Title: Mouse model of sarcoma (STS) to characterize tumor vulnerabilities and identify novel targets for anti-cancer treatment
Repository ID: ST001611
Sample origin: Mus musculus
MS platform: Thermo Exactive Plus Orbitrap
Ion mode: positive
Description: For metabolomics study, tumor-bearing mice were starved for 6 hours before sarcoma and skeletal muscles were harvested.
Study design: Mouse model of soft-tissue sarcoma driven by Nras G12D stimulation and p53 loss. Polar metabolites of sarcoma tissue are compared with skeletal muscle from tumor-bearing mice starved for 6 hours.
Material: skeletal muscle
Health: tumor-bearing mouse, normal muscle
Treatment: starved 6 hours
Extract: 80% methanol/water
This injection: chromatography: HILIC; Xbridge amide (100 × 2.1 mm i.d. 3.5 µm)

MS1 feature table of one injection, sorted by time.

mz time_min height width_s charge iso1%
133.061 8.56 2.3e4 10 - -
142.086 8.56 2.1e4 10 - -
246.181 8.58 2.4e5 10 1 10
143.082 8.58 1.0e5 36 - -
852.218 8.58 5.0e4 8 - -
849.510 8.58 3.6e4 9 2 71
132.084 8.58 3.5e4 21 - -
849.438 8.58 3.5e4 9 - -
849.580 8.58 3.4e4 12 - -
849.725 8.58 2.9e4 10 - -
147.113 8.58 2.6e4 10 - -
846.943 8.58 2.5e4 10 - -
795.536 8.58 2.5e4 9 - -
849.366 8.58 2.4e4 13 - -
375.224 8.60 1.1e5 7 - -
188.116 8.60 7.4e4 7 - -
129.102 8.60 6.5e4 10 - -
254.117 8.60 4.3e4 6 - -
304.162 8.60 4.2e4 7 - -
225.124 8.60 3.4e4 10 - -
852.149 8.60 3.3e4 10 - -
852.292 8.60 2.8e4 14 - -
849.796 8.60 2.4e4 13 - -
333.177 8.60 2.3e4 11 - -
155.082 8.60 2.3e4 22 - -
795.339 8.60 2.1e4 10 - -
160.046 8.63 1.5e5 22 - -
262.140 8.63 1.5e5 11 - -
262.151 8.63 1.5e5 10 1 10
400.145 8.63 1.1e5 7 1 17
850.865 8.63 3.8e4 11 - -
846.729 8.63 3.6e4 9 - -
849.652 8.63 3.4e4 10 - -
846.799 8.63 3.3e4 11 - -
848.300 8.63 3.1e4 9 1 60
230.187 8.63 2.8e4 12 - -
853.933 8.63 2.4e4 6 - -
484.277 8.65 8.1e4 7 1 25
148.097 8.65 4.5e4 15 - -
851.081 8.65 3.5e4 9 - -
